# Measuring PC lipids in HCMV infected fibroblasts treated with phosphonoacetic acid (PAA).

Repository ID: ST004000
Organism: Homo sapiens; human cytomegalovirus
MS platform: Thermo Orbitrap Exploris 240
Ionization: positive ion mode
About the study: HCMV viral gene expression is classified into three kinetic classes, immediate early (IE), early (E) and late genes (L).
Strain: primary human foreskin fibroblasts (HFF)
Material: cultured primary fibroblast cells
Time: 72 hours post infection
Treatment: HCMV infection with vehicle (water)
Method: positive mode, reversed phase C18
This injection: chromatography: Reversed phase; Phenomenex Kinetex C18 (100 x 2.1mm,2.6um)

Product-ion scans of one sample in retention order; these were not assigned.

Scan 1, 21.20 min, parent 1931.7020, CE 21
dominant (over 40%): 170.9820 / 212.8916 / 380.3291 / 806.7960 / 1111.6700.

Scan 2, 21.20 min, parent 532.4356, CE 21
dominant (over 40%): 142.1227. intermediate (10 to 40%): 69.0499 / 70.9647 / 258.9787 / 338.9317 / 360.2101 / 417.3442 / 417.4613 / 452.1151 / 478.8387.

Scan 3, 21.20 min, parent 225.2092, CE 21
dominant (over 40%): 100.1120 / 102.1278. intermediate (10 to 40%): 88.1120. minor (up to 10%): 154.9160.

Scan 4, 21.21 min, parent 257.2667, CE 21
dominant (over 40%): 257.2669. minor (up to 10%): 157.0560 / 159.9883 / 195.0127 / 196.0051 / 215.7954 / 217.1104.

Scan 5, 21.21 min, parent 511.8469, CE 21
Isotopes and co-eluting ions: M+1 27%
dominant (over 40%): 59.9087 / 133.0862 / 327.2013 / 406.7898 / 414.2576 / 487.8099.

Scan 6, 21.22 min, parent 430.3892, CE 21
dominant (over 40%): 158.9641. intermediate (10 to 40%): 60.0808 / 64.9775 / 360.0280. minor (up to 10%): 75.8913 / 97.9223 / 124.9322 / 301.1732 / 350.1824 / 430.3874.

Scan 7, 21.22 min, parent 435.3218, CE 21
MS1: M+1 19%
dominant (over 40%): 64.3158 / 75.5755 / 86.3279 / 95.3460 / 101.6091 / 165.5397 / 218.4731 / 238.3528 / 243.5137 / 323.1742.

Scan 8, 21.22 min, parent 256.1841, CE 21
dominant (over 40%): 256.1839. minor (up to 10%): 125.1072 / 194.0091.

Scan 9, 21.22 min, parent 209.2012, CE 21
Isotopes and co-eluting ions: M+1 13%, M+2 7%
dominant (over 40%): 209.2010. minor (up to 10%): 149.0233 / 167.0339.

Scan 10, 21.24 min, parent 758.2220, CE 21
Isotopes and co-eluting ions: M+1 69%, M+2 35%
dominant (over 40%): 758.2214. intermediate (10 to 40%): 281.0513 / 299.0617 / 359.0278 / 415.0370 / 429.0883 / 503.1065. minor (up to 10%): 149.0449 / 221.0844 / 355.0698.

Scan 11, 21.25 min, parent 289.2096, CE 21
dominant (over 40%): 88.1121. intermediate (10 to 40%): 73.0572 / 151.0995.

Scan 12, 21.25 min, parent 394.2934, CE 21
dominant (over 40%): 150.0268 / 209.1172 / 394.2964. intermediate (10 to 40%): 82.9627 / 100.0209 / 104.1122 / 151.0275 / 189.0182 / 244.9927 / 267.1912.
